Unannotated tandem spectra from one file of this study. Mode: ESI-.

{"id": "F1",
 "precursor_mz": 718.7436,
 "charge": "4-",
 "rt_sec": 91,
 "ms2": [[260.8882, 12], [300.9995, 14], [301.0331, 17], [362.8322, 13], [384.8175, 25], [424.7925, 30], [446.7769, 19], [464.7826, 46], [486.7655, 21], [504.7745, 25], [526.7481, 33], [548.7238, 67], [566.7357, 100], [584.7354, 45], [588.7176, 15], [628.6896, 26], [644.6755, 12], [646.7010, 15]]}

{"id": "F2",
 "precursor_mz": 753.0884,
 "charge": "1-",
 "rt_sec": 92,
 "ms2": [[78.9578, 100], [92.9270, 47], [94.9242, 31], [96.9589, 18], [96.9681, 31], [128.0346, 11], [134.0457, 27], [164.0711, 18], [180.9512, 11], [236.0642, 11], [237.0916, 11], [250.0805, 10], [301.0163, 32], [302.0731, 10], [306.0746, 29], [326.0401, 14], [328.0592, 14], [365.7430, 10]]}

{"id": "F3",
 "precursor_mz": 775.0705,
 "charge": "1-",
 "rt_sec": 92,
 "ms2": [[78.9578, 100], [92.9268, 60], [94.9242, 42], [96.9589, 16], [96.9681, 36], [108.8693, 12], [134.0457, 25], [147.0447, 13], [164.0711, 19], [167.0415, 16], [178.9146, 12], [227.0044, 13], [236.0642, 25], [300.9995, 16], [301.0331, 24], [306.1436, 15], [326.0401, 32], [328.0592, 49]]}

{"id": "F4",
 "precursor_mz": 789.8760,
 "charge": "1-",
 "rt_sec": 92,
 "ms2": [[63.0001, 7], [74.0755, 8], [78.9583, 100], [92.9269, 41], [94.9242, 23], [96.9210, 8], [96.9589, 13], [96.9681, 33], [134.0457, 35], [164.0688, 9], [190.9987, 8], [211.0025, 12], [301.0275, 25], [346.0537, 13], [366.0135, 9], [742.6043, 8]]}

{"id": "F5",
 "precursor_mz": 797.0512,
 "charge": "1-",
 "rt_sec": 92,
 "ms2": [[59.0127, 14], [78.9578, 100], [92.9269, 42], [94.9242, 49], [96.9681, 28], [134.0457, 27], [141.0155, 50], [167.0439, 16], [301.0163, 48], [304.9396, 18], [326.0401, 33], [328.0592, 48], [529.9423, 22]]}

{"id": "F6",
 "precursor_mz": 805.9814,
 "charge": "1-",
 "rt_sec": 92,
 "ms2": [[61.9871, 10], [78.9578, 100], [92.9269, 42], [94.9242, 32], [96.9589, 20], [96.9681, 25], [125.9545, 9], [132.8410, 9], [134.0457, 24], [164.0711, 10], [247.2100, 9], [277.6905, 11], [301.0219, 30], [322.8468, 12], [547.5795, 12], [560.7710, 10], [644.9743, 11]]}

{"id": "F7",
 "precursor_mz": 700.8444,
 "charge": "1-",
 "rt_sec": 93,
 "ms2": [[78.9579, 100], [92.9271, 49], [94.9242, 26], [96.9589, 16], [96.9681, 25], [134.0457, 29], [158.9251, 8], [292.8118, 20], [301.0219, 23], [309.8105, 13], [322.8468, 8], [324.7986, 28], [332.7984, 16], [349.8019, 19], [384.8175, 8], [434.7483, 23], [451.7553, 26], [474.0943, 7]]}

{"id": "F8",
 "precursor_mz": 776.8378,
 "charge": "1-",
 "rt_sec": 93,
 "ms2": [[78.9532, 14], [78.9577, 100], [92.9272, 45], [94.9242, 28], [96.9589, 18], [96.9691, 20], [134.0457, 25], [158.9251, 12], [164.0711, 16], [300.9995, 18], [301.0387, 18], [309.8105, 25], [310.8199, 10], [324.7986, 11], [645.6078, 10], [692.9703, 10], [760.7440, 9]]}

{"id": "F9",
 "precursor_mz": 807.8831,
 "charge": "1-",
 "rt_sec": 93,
 "ms2": [[78.9577, 100], [92.9269, 28], [94.9242, 17], [96.9589, 8], [96.9681, 21], [134.0457, 25], [136.0131, 7], [164.0711, 9], [201.1177, 7], [270.9840, 6], [278.9416, 7], [301.0051, 20], [322.8406, 12], [346.0537, 7], [424.7925, 8], [651.2446, 8]]}

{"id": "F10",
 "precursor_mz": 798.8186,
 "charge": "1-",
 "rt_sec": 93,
 "ms2": [[61.9871, 13], [70.0051, 12], [78.9576, 100], [92.9267, 62], [94.9242, 32], [96.9589, 23], [96.9681, 25], [107.0367, 10], [111.9743, 11], [134.0457, 39], [164.0711, 19], [301.0275, 35], [451.7553, 27], [742.3654, 12]]}

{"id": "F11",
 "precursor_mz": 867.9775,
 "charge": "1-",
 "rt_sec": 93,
 "ms2": [[78.9576, 100], [92.9269, 51], [94.9242, 25], [96.9589, 15], [96.9681, 30], [116.9270, 14], [134.0474, 22], [164.0711, 18], [222.0672, 15], [292.2854, 15], [301.0051, 25], [364.8586, 23], [419.9931, 14], [632.1732, 16]]}

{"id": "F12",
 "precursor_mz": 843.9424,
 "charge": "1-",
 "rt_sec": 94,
 "ms2": [[78.9532, 14], [78.9577, 100], [92.9269, 48], [94.9232, 20], [96.9681, 34], [134.0457, 24], [164.0711, 66], [301.0163, 43], [309.8105, 21], [324.7986, 21], [396.3763, 16], [817.6784, 16]]}

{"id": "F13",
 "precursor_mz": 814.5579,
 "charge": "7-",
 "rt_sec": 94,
 "ms2": [[401.9928, 27], [402.9984, 18], [419.5315, 14], [448.0061, 30], [529.9436, 100], [603.8789, 15], [607.0296, 21], [613.8784, 17], [631.8826, 92], [649.9085, 91], [650.0330, 48], [716.8138, 32], [1743.3389, 16], [2704.0920, 17], [3341.7666, 18]]}

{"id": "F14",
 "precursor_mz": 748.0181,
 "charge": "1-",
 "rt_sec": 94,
 "ms2": [[78.9576, 100], [92.9269, 23], [94.9242, 12], [96.9589, 8], [96.9680, 23], [134.0457, 11], [164.0711, 8], [180.9068, 7], [198.9183, 20], [238.9087, 8], [240.9273, 18], [262.9129, 12], [282.0379, 13], [301.0275, 9], [312.9485, 12], [402.0015, 18], [444.0020, 7], [628.0470, 7]]}

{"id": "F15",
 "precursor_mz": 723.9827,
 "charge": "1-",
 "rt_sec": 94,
 "ms2": [[78.9577, 99], [92.9270, 49], [94.9242, 24], [96.9210, 8], [96.9589, 16], [96.9681, 28], [134.0457, 22], [164.0711, 19], [292.8120, 62], [301.0163, 28], [309.8109, 47], [310.8199, 22], [322.8468, 9], [324.7993, 100], [384.8256, 10], [558.8940, 29]]}

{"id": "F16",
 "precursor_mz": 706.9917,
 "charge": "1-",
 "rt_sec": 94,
 "ms2": [[78.9578, 100], [92.9269, 44], [94.9242, 22], [96.9589, 7], [96.9681, 30], [116.9704, 12], [134.0457, 16], [164.0711, 15], [180.9068, 7], [194.8008, 6], [198.9161, 11], [210.9993, 9], [221.0052, 6], [240.9273, 9], [241.0116, 11], [301.0163, 18], [323.0275, 21], [346.0537, 7]]}

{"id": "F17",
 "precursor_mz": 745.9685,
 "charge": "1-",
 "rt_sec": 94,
 "ms2": [[78.9578, 100], [89.0230, 9], [92.9272, 27], [94.9242, 19], [96.9589, 7], [96.9681, 18], [134.0456, 27], [158.9251, 8], [164.0711, 10], [170.1982, 6], [230.8528, 7], [237.0916, 8], [286.7644, 6], [301.0331, 11], [322.8468, 6], [332.8049, 7], [347.8993, 6], [424.7925, 8]]}

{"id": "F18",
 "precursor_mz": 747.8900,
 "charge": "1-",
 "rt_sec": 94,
 "ms2": [[78.9576, 100], [92.9267, 25], [94.9242, 11], [96.9589, 11], [96.9678, 25], [134.0457, 9], [158.9229, 8], [164.0711, 8], [180.9068, 8], [198.9160, 20], [238.9087, 6], [240.9260, 21], [262.9129, 15], [282.0379, 13], [301.0275, 13], [312.9485, 10], [401.9918, 20], [424.9806, 9]]}

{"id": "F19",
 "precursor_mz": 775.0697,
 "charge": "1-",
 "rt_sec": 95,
 "ms2": [[78.9577, 100], [92.9269, 51], [94.9242, 46], [96.9589, 14], [96.9691, 26], [99.8969, 11], [134.0457, 18], [154.9285, 11], [164.0711, 19], [236.0642, 18], [294.0692, 12], [301.0107, 30], [326.0401, 42], [328.0592, 43], [339.0037, 10], [415.4382, 10], [451.1992, 11], [491.1880, 12]]}

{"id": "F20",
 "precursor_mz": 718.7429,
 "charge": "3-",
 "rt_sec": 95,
 "ms2": [[164.0711, 32], [301.0107, 26], [324.7986, 12], [384.8175, 20], [424.7925, 39], [446.7769, 14], [460.7948, 13], [464.7791, 47], [486.7655, 28], [504.7745, 28], [508.7544, 22], [526.7481, 37], [544.7568, 19], [548.7203, 70], [566.7345, 100], [584.7355, 31], [628.6896, 20], [646.6833, 18]]}

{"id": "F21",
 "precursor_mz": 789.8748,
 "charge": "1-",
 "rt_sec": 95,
 "ms2": [[78.9579, 100], [83.0705, 8], [92.9269, 32], [94.9232, 21], [96.9599, 11], [96.9681, 21], [118.0273, 7], [134.0457, 19], [164.0711, 19], [209.2336, 7], [301.0275, 19]]}

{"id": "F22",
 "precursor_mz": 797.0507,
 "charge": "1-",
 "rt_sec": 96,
 "ms2": [[59.0127, 16], [78.9576, 100], [92.9268, 68], [94.9242, 30], [96.9589, 17], [96.9691, 13], [134.0474, 14], [141.0155, 24], [164.0711, 40], [167.0415, 14], [193.0584, 15], [222.0317, 17], [236.0642, 29], [300.9995, 21], [301.0331, 17], [324.7986, 15], [326.0401, 19], [328.0592, 49]]}

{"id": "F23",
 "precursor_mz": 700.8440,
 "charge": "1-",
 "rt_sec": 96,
 "ms2": [[78.9578, 100], [92.9267, 51], [94.9242, 22], [96.9589, 17], [96.9681, 24], [134.0457, 26], [164.0711, 16], [292.8118, 26], [301.0107, 21], [309.8164, 25], [310.8199, 13], [324.7990, 40], [332.8049, 15], [349.8019, 14], [434.7483, 20], [451.7553, 30], [535.8719, 20]]}

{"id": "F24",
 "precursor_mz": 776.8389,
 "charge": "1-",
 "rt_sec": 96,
 "ms2": [[67.0983, 9], [78.9575, 100], [92.9269, 41], [94.9232, 17], [96.9589, 14], [96.9681, 19], [116.9283, 16], [134.0457, 17], [143.8771, 9], [164.0709, 49], [194.8037, 9], [301.0275, 26], [309.8164, 19], [324.7986, 14], [384.8175, 10], [629.1976, 10]]}

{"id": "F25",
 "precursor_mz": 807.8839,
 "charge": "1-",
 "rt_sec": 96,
 "ms2": [[78.9578, 100], [92.9269, 31], [94.9242, 15], [95.9007, 8], [96.9589, 11], [96.9681, 25], [134.0457, 21], [164.0711, 26], [232.8920, 8], [299.1302, 7], [301.0331, 15], [322.8468, 12], [331.7645, 9], [346.0606, 8], [402.8161, 9], [418.8221, 9], [437.1619, 9]]}

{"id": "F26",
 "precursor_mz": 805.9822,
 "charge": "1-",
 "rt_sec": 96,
 "ms2": [[78.9576, 100], [92.9269, 33], [94.9242, 21], [96.9589, 18], [96.9681, 14], [134.0457, 26], [164.0711, 23], [177.0892, 10], [247.9292, 10], [301.0275, 30], [322.8468, 14], [330.9034, 10], [516.5799, 11]]}

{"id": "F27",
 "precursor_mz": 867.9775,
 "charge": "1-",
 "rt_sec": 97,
 "ms2": [[78.9577, 100], [92.9269, 34], [94.9242, 22], [96.9589, 11], [96.9681, 20], [134.0457, 19], [147.0447, 16], [147.0581, 11], [156.1529, 10], [164.0711, 27], [235.0203, 12], [300.9995, 24], [301.0387, 21], [791.1334, 12]]}

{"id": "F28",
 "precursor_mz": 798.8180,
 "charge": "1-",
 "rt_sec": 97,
 "ms2": [[78.9578, 100], [92.9269, 46], [94.9232, 39], [96.9681, 18], [134.0457, 34], [147.0447, 14], [164.0711, 42], [301.0219, 43], [328.0528, 16], [451.7553, 29], [730.5016, 14], [755.6563, 14]]}

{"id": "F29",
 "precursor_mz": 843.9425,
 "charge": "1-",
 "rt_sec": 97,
 "ms2": [[78.9576, 96], [81.0211, 14], [92.9269, 47], [94.9242, 28], [96.9681, 16], [134.0457, 27], [152.8464, 13], [164.0708, 100], [202.1721, 16], [292.8118, 15], [301.0219, 39], [309.8164, 33], [324.7986, 16], [338.9032, 15], [349.8019, 16], [384.8175, 16], [595.9448, 15], [663.5484, 18]]}

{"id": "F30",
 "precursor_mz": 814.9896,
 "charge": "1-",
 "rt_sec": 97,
 "ms2": [[78.9576, 100], [92.9269, 62], [94.9242, 33], [96.9681, 24], [98.9318, 16], [105.0336, 14], [134.0457, 22], [164.0711, 56], [221.1605, 14], [238.9087, 24], [262.9129, 27], [265.2023, 15], [265.9364, 15], [301.0107, 53]]}

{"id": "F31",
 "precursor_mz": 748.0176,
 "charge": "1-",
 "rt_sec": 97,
 "ms2": [[78.9579, 100], [92.9270, 23], [94.9232, 12], [96.9589, 9], [96.9681, 17], [164.0711, 14], [180.9068, 9], [198.9157, 22], [238.9087, 9], [240.9279, 22], [262.9084, 14], [282.0379, 8], [300.0487, 6], [301.0219, 12], [312.9485, 7], [401.9928, 14], [424.9712, 8], [628.0470, 7]]}

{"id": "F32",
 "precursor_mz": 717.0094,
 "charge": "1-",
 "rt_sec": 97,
 "ms2": [[62.0705, 10], [72.0077, 10], [78.9577, 100], [92.9269, 51], [94.9242, 33], [96.9589, 15], [96.9681, 33], [134.0457, 25], [147.0447, 16], [164.0710, 45], [165.0751, 15], [260.8882, 14], [300.9995, 18], [301.0331, 17], [401.0945, 11], [445.5123, 11], [577.4127, 10], [692.4810, 10]]}

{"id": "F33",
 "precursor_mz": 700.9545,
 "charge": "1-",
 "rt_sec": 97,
 "ms2": [[78.9578, 100], [92.9271, 60], [94.9243, 46], [96.9589, 22], [96.9681, 22], [134.0457, 44], [147.0447, 16], [164.0711, 33], [292.8112, 47], [301.0275, 31], [309.8105, 33], [324.7985, 69], [349.8019, 23], [434.7483, 28], [451.7556, 64], [497.1671, 12], [535.8719, 21], [693.8719, 12]]}

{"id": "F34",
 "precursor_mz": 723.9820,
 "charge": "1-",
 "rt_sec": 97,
 "ms2": [[56.9320, 5], [57.0761, 5], [78.9578, 58], [92.9268, 29], [94.9242, 14], [96.9589, 7], [96.9681, 9], [121.9030, 5], [134.0457, 9], [164.0711, 18], [292.8116, 75], [301.0163, 15], [309.8113, 46], [310.8199, 23], [324.7990, 100], [332.8049, 7], [426.8582, 6], [558.8986, 35]]}

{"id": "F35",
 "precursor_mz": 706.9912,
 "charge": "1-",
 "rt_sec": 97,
 "ms2": [[78.9578, 100], [92.9271, 45], [94.9242, 23], [96.9589, 10], [96.9681, 33], [97.0717, 7], [134.0457, 12], [164.0711, 19], [180.9068, 9], [241.0116, 7], [262.9084, 8], [301.0107, 18], [323.0275, 14]]}

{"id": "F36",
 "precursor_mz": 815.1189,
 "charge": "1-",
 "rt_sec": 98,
 "ms2": [[78.9579, 100], [92.9269, 49], [94.9232, 27], [96.9681, 28], [134.0457, 15], [164.0711, 31], [180.9042, 15], [223.0724, 14], [238.9087, 19], [262.9129, 17], [268.8986, 15], [300.9995, 25], [661.0964, 16]]}

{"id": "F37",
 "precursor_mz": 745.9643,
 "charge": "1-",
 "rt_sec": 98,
 "ms2": [[59.0127, 7], [78.9576, 100], [92.9269, 30], [94.9242, 19], [96.9589, 14], [96.9681, 24], [134.0458, 34], [158.9230, 12], [164.0711, 24], [211.0025, 9], [230.8566, 11], [295.9073, 8], [301.0275, 18], [322.8468, 11], [324.7986, 11], [332.8049, 28], [347.8993, 13], [349.8019, 12]]}

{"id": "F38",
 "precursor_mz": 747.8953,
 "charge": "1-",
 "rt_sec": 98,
 "ms2": [[78.9577, 100], [92.9268, 29], [94.9242, 12], [96.9589, 9], [96.9691, 20], [134.0474, 7], [164.0711, 15], [180.9068, 7], [198.9161, 19], [216.9253, 6], [238.9087, 8], [240.9273, 18], [262.9084, 11], [282.0379, 9], [301.0219, 14], [401.9928, 13], [529.9553, 7], [628.0470, 6]]}

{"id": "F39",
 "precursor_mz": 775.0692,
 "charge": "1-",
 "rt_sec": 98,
 "ms2": [[78.9577, 100], [78.9622, 16], [92.9269, 58], [94.9242, 44], [96.9589, 20], [96.9681, 32], [134.0457, 20], [164.0711, 62], [231.1393, 18], [236.0642, 25], [241.0518, 15], [294.0692, 24], [300.9939, 18], [301.0331, 38], [326.0464, 44], [328.0592, 61], [485.1555, 17], [626.7648, 15]]}

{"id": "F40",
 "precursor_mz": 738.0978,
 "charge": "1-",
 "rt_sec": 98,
 "ms2": [[59.0127, 14], [72.0077, 8], [78.9578, 66], [92.9269, 30], [94.9242, 27], [134.0457, 19], [141.0155, 18], [147.0428, 22], [164.0712, 100], [212.8073, 8], [222.0068, 7], [222.0281, 23], [246.0748, 21], [301.0275, 21], [363.9701, 11], [388.0140, 8], [553.3611, 9], [668.1782, 8]]}

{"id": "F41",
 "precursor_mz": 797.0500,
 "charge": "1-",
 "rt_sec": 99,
 "ms2": [[78.9578, 74], [92.9269, 59], [94.9242, 37], [96.9681, 21], [134.0457, 20], [141.0173, 23], [147.0447, 27], [164.0711, 100], [167.0439, 27], [222.0317, 21], [236.0642, 35], [237.0955, 18], [274.0312, 18], [300.9995, 35], [301.0331, 28], [326.0401, 21], [328.0528, 31], [477.8511, 18]]}

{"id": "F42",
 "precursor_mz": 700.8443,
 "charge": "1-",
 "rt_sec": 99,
 "ms2": [[78.9577, 100], [92.9270, 49], [94.9242, 28], [96.9589, 10], [96.9681, 21], [134.0458, 34], [164.0711, 21], [292.8124, 48], [301.0219, 19], [309.8107, 51], [310.8199, 24], [324.7984, 75], [332.7984, 15], [349.8089, 23], [384.8256, 9], [434.7483, 20], [451.7546, 38], [535.8719, 20]]}

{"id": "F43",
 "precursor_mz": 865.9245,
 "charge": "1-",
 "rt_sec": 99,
 "ms2": [[72.0084, 11], [78.9576, 67], [81.9330, 10], [92.9269, 28], [96.9589, 10], [96.9681, 15], [116.9283, 11], [134.0457, 25], [147.0447, 21], [164.0709, 100], [201.8300, 10], [301.0163, 34], [349.8019, 13], [351.1331, 15], [362.0766, 11], [451.7553, 22], [537.1125, 12], [735.5082, 11]]}

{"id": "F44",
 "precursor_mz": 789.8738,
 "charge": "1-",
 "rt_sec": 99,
 "ms2": [[78.9577, 100], [79.9875, 8], [92.9269, 34], [94.9242, 21], [96.9681, 19], [123.0335, 7], [132.1680, 8], [134.0457, 23], [164.0711, 28], [222.0317, 9], [300.9995, 18], [301.0331, 14], [322.8468, 9], [643.7276, 8]]}

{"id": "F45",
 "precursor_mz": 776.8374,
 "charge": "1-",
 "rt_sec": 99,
 "ms2": [[73.0219, 9], [78.9577, 100], [92.9269, 30], [94.9242, 28], [96.9589, 12], [96.9681, 17], [134.0457, 32], [147.0447, 13], [164.0710, 77], [260.8520, 11], [292.8118, 14], [301.0219, 40], [309.8105, 12], [324.7986, 21], [359.9192, 10], [429.8275, 11], [478.4909, 13], [607.8171, 13]]}

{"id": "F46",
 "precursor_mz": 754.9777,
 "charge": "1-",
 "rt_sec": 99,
 "ms2": [[72.0084, 8], [78.9577, 100], [92.9269, 25], [94.9242, 16], [96.9589, 8], [96.9681, 14], [134.0457, 21], [147.0447, 11], [158.9251, 20], [164.0712, 53], [222.0317, 11], [272.9582, 15], [300.8202, 11], [301.0387, 17], [322.8468, 8], [384.8175, 10], [408.0125, 15], [558.8940, 9]]}

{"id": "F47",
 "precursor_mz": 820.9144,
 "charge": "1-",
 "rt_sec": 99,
 "ms2": [[78.9579, 89], [92.9269, 39], [94.9242, 23], [96.9681, 20], [134.0457, 29], [147.0447, 14], [155.8956, 13], [164.0713, 100], [165.0729, 15], [212.7506, 14], [219.9999, 12], [222.0281, 15], [301.0051, 35], [309.8105, 24]]}

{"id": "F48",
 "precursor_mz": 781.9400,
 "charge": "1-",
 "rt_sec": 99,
 "ms2": [[78.9576, 100], [92.9269, 56], [94.9242, 29], [96.9691, 31], [134.0474, 29], [164.0711, 59], [184.1067, 15], [265.8200, 21], [292.8118, 20], [300.2162, 17], [300.9266, 17], [301.0275, 31], [610.7878, 18]]}

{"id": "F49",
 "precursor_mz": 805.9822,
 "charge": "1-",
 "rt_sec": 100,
 "ms2": [[78.9577, 100], [92.9269, 32], [94.9232, 29], [96.9599, 12], [96.9681, 24], [134.0457, 22], [147.0447, 12], [164.0711, 39], [209.1362, 12], [216.1727, 11], [301.0331, 27], [322.8468, 13], [361.1170, 14], [394.2752, 12], [655.6919, 10]]}

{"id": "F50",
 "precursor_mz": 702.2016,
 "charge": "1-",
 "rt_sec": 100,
 "ms2": [[72.0077, 5], [72.9256, 4], [78.9579, 48], [92.9267, 22], [94.9232, 12], [96.9589, 7], [96.9681, 13], [134.0457, 9], [147.0447, 18], [164.0714, 100], [165.0729, 5], [241.7806, 5], [292.8118, 6], [301.0107, 10], [324.7986, 12], [351.1331, 12]]}

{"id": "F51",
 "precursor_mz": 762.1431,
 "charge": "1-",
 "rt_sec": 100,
 "ms2": [[78.9578, 60], [87.0074, 6], [92.9269, 25], [94.9242, 13], [96.9681, 9], [134.0457, 7], [147.0447, 20], [164.0712, 100], [165.0729, 11], [201.9686, 6], [222.0281, 10], [249.7454, 6], [301.0219, 17], [306.0114, 9], [351.1260, 7]]}

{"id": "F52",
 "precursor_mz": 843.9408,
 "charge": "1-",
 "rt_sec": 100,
 "ms2": [[72.0077, 11], [78.9575, 35], [92.9269, 19], [94.9242, 14], [134.0457, 12], [147.0447, 16], [164.0711, 100], [165.0751, 12], [224.0269, 9], [246.0748, 15], [292.8118, 19], [301.0051, 19], [309.8156, 40], [310.8199, 10], [324.7986, 25], [351.1331, 8], [381.2844, 8], [412.7695, 9]]}

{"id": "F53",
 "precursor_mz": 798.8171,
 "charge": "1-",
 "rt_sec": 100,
 "ms2": [[78.9577, 88], [92.9269, 45], [94.9242, 37], [96.9589, 26], [96.9681, 21], [134.0457, 38], [147.0447, 24], [164.0708, 100], [222.0317, 28], [236.8644, 21], [288.6978, 19], [301.0051, 24], [301.0387, 21], [328.0528, 15], [372.0560, 15], [434.7483, 26], [451.7553, 24], [643.9731, 15]]}

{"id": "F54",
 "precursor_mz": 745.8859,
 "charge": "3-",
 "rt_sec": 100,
 "ms2": [[164.0715, 26], [230.8528, 15], [292.8118, 13], [301.0107, 13], [324.7986, 19], [332.8052, 65], [347.9010, 35], [349.8026, 40], [350.8155, 14], [424.7952, 28], [429.9901, 16], [478.9294, 15], [549.9532, 19], [563.8784, 27], [564.8849, 12], [580.8839, 14], [581.8928, 100], [655.8721, 13]]}

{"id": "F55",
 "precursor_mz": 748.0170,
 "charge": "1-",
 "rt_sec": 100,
 "ms2": [[78.9576, 100], [92.9269, 21], [94.9242, 12], [96.9589, 13], [96.9691, 18], [134.0474, 12], [164.0706, 30], [180.9068, 10], [198.9161, 23], [216.9288, 7], [238.9126, 7], [240.9273, 19], [262.9084, 16], [282.0379, 13], [300.9995, 10], [312.9485, 13], [402.0015, 18], [424.9712, 8]]}

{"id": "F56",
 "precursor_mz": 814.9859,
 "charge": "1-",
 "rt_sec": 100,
 "ms2": [[78.9579, 100], [92.9269, 33], [94.9242, 33], [96.9681, 24], [134.0457, 19], [147.0447, 16], [164.0711, 58], [177.8965, 13], [180.9068, 14], [198.9161, 14], [238.9087, 32], [260.8927, 24], [262.9084, 24], [280.8569, 16], [300.9939, 19], [301.0331, 35], [529.9423, 22]]}

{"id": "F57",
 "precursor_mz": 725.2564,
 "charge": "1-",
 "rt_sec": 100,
 "ms2": [[72.0084, 6], [78.9576, 46], [92.9267, 21], [94.9242, 9], [96.9589, 6], [96.9681, 15], [147.0446, 26], [164.0708, 100], [240.9273, 5], [282.0379, 5], [292.8093, 21], [300.9995, 7], [301.0387, 6], [309.8164, 11], [310.8199, 11], [324.7982, 32], [351.1331, 12], [559.9024, 8]]}

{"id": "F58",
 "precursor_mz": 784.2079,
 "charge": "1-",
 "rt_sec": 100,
 "ms2": [[61.0583, 4], [78.9580, 38], [92.9269, 16], [94.9232, 8], [96.9589, 4], [96.9691, 6], [134.0457, 6], [147.0447, 17], [164.0712, 100], [165.0729, 10], [222.0281, 16], [270.0145, 4], [300.9939, 6], [301.0275, 12], [322.8531, 5], [351.1260, 8], [479.7857, 5]]}

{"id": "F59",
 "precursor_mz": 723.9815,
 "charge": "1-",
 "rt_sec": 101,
 "ms2": [[78.9578, 27], [92.9271, 13], [94.9242, 6], [96.9691, 4], [134.0457, 5], [164.0712, 15], [292.8114, 57], [301.0163, 5], [309.8105, 47], [310.8199, 24], [324.7546, 5], [324.7988, 100], [426.8582, 4], [558.8955, 31], [559.9024, 4]]}

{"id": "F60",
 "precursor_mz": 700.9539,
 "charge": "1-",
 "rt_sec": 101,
 "ms2": [[78.9578, 79], [92.9272, 41], [94.9242, 27], [96.9589, 14], [96.9681, 16], [134.0457, 22], [164.0710, 67], [230.8528, 16], [292.8112, 62], [301.0163, 23], [309.8115, 59], [310.8199, 18], [324.7994, 100], [332.8049, 16], [349.8019, 21], [434.7483, 18], [451.7551, 50], [535.8719, 26]]}

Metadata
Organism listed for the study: Rattus norvegicus
MS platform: Thermo Q Exactive HF-X Orbitrap
Preparation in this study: Cells washed with PBS, quenched in methanol, extracted with methanol:water 4:1 by freeze-thaw, reconstituted in methanol:water 7:3. HSS T3 reversed-phase UPLC, Q Exactive HF-X, positive and negative ESI, full scan m/z 75-1000 with data-dependent MS2.
Method: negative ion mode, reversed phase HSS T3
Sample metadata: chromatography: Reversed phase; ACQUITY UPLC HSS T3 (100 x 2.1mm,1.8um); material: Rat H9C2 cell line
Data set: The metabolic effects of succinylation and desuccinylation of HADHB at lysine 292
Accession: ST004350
